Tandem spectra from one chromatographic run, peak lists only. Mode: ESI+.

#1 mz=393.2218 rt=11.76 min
m/e;relative abundance
391.209;100.0
183.036;66.0
391.318;61.2
325.982;56.3
391.283;55.3
256.883;51.5
262.091;49.5
311.850;49.5
322.186;49.5
108.087;48.5

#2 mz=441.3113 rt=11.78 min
m/e;relative abundance
438.234;100.0
439.234;93.0
362.747;34.1
317.081;31.9
325.945;28.4
299.171;28.0
406.234;28.0
439.385;27.5
439.739;27.1
117.097;26.6

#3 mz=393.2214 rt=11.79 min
m/e;relative abundance
391.281;100.0
133.053;57.8
391.352;57.8
367.419;56.0
230.035;54.1
207.078;47.7
156.182;46.8
200.075;45.9
333.205;39.5
305.971;36.7

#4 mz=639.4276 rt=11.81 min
m/e;relative abundance
569.307;100.0
265.962;66.0
637.394;52.4
603.531;31.6
357.217;30.7
504.585;28.8
366.405;27.8
158.967;27.4
191.059;27.4
215.087;27.4

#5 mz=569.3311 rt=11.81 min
m/e;relative abundance
226.955;100.0
567.297;82.4
362.923;74.8
430.913;62.9
567.343;50.9
348.981;45.3
363.934;40.9
497.242;39.0
227.955;37.7
500.366;37.1

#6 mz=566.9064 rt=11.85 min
m/e;relative abundance
362.926;100.0
226.952;58.6
158.964;57.9
563.523;48.3
430.916;32.2
564.527;26.7
428.877;25.3
162.095;21.6
328.205;21.6
280.257;20.9

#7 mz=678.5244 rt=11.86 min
m/e;relative abundance
184.073;100.0
185.077;20.3
176.088;9.8
247.207;9.4
203.157;9.2
475.104;9.2
126.003;8.9
255.150;8.9
478.953;8.7
122.982;8.6

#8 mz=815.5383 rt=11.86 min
m/e;relative abundance
184.071;100.0
813.459;59.5
664.015;54.0
751.528;54.0
239.958;52.2
581.952;52.2
129.989;51.4
157.101;49.6
469.931;48.6
750.590;48.6

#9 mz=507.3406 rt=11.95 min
m/e;relative abundance
437.233;100.0
265.961;61.0
504.296;49.7
381.181;41.0
505.287;41.0
492.476;37.6
200.126;36.6
441.289;36.1
422.215;35.6
484.657;30.7

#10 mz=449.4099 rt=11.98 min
m/e;relative abundance
407.325;100.0
381.297;95.7
283.712;82.8
243.939;81.4
174.939;78.6
446.785;78.6
191.147;77.2
447.184;74.3
447.218;74.3
393.220;70.0

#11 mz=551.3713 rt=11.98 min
m/e;relative abundance
268.303;100.0
549.411;87.6
481.258;83.5
482.267;67.0
489.402;67.0
549.335;67.0
210.121;64.9
496.813;64.9
326.891;61.9
186.084;60.8

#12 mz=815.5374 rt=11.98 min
m/e;relative abundance
184.074;100.0
465.229;93.7
813.481;93.7
508.988;69.5
200.104;67.4
185.133;64.2
297.172;60.0
299.088;60.0
463.217;60.0
162.136;59.0

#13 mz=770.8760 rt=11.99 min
m/e;relative abundance
226.951;100.0
566.884;48.8
158.965;46.9
184.076;46.9
498.902;35.8
146.981;29.5
430.917;28.0
768.475;26.8
546.975;26.0
643.526;24.8

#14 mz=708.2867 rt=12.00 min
m/e;relative abundance
667.239;100.0
669.237;49.4
668.241;37.9
651.206;22.7
653.205;17.1
670.234;14.5
652.209;9.5
671.222;7.8
667.740;7.5
299.026;6.8

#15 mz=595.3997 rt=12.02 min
m/e;relative abundance
525.284;100.0
593.367;84.1
593.507;46.8
513.237;40.5
331.166;37.3
510.276;37.3
217.106;36.1
509.333;36.1
264.078;35.4
526.290;34.8

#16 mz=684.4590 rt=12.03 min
m/e;relative abundance
173.081;100.0
613.356;89.2
619.522;89.2
375.189;54.9
348.182;54.0
205.038;53.2
200.103;49.5
599.314;48.6
209.035;46.8
614.498;46.8

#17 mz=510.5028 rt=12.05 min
m/e;relative abundance
492.475;100.0
236.237;82.9
264.267;64.7
493.477;41.7
237.239;24.0
474.464;19.7
508.329;19.4
507.320;14.6
254.250;13.9
265.271;11.9

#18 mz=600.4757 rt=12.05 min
m/e;relative abundance
532.467;100.0
534.479;21.8
533.471;18.8
226.953;12.2
320.261;9.0
267.187;7.6
405.195;7.3
573.326;6.6
597.373;6.6
497.086;6.5

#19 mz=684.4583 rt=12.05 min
m/e;relative abundance
173.076;100.0
613.342;90.8
615.480;84.7
681.498;77.5
571.284;69.4
532.466;64.3
270.852;62.3
273.142;61.2
534.455;61.2
551.328;61.2

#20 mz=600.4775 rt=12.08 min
m/e;relative abundance
532.468;100.0
533.473;48.0
133.106;13.5
202.130;12.7
596.371;12.5
532.587;11.8
531.367;11.4
394.149;10.8
413.271;10.8
415.425;10.6

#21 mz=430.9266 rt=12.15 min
m/e;relative abundance
226.951;100.0
158.963;39.4
429.316;28.4
228.953;18.1
429.201;14.8
275.106;12.0
165.102;11.8
429.167;10.8
429.091;10.5
311.299;10.3

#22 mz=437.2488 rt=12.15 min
m/e;relative abundance
266.207;100.0
127.084;98.4
371.177;93.4
406.327;93.4
238.890;86.7
434.200;83.3
351.107;81.7
333.201;80.1
369.015;80.1
229.064;78.4

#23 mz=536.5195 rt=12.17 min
m/e;relative abundance
262.252;100.0
518.492;92.9
519.495;41.3
280.260;21.8
263.256;18.3
520.505;12.4
500.480;12.1
250.252;11.9
281.266;7.3
264.267;6.9

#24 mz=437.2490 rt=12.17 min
m/e;relative abundance
430.786;100.0
371.169;98.2
434.747;98.2
395.242;92.7
406.094;92.7
434.411;89.0
435.242;89.0
146.896;81.8
298.981;80.0
435.066;76.4

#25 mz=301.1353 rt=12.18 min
m/e;relative abundance
233.989;100.0
299.174;100.0
299.120;98.2
138.918;96.5
243.114;77.2
174.999;73.6
283.186;73.6
197.128;66.6
299.205;64.9

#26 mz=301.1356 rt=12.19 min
m/e;relative abundance
283.233;100.0
231.098;93.7
283.173;93.7
299.222;88.9
151.965;85.7
209.265;84.1
125.100;82.5
250.715;82.5
184.908;79.4
298.205;77.8

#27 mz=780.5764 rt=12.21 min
m/e;relative abundance
184.072;100.0
185.079;20.4
778.529;15.8
776.519;14.6
644.524;14.5
645.548;14.5
146.979;12.4
232.901;11.7
186.079;10.9
441.234;10.3

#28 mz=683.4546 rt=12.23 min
m/e;relative abundance
184.073;100.0
681.523;49.5
679.501;47.9
613.481;44.7
614.493;44.2
334.187;35.1
283.166;33.0
303.135;31.9
308.965;31.9
185.076;30.9

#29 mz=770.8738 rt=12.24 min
m/e;relative abundance
226.950;100.0
566.893;59.8
498.904;51.8
517.413;43.7
339.283;33.6
362.927;29.7
634.867;24.8
318.170;22.7
158.964;21.7
269.225;21.7

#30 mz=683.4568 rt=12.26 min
m/e;relative abundance
184.071;100.0
681.419;87.5
681.400;86.4
613.337;80.2
186.084;70.9
491.303;64.6
508.813;63.6
679.484;60.4
378.070;57.3
257.087;56.2

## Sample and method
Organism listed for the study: Homo sapiens
Mass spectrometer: maXis
Preparation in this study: Samples extracted with ethyl acetate or methanol; analysed by LC-MS/MS on a maXis qTOF instrument.
Clinical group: cystic fibrosis
Extract: methanol
Project: Lung cysticFibrosis tandemMS
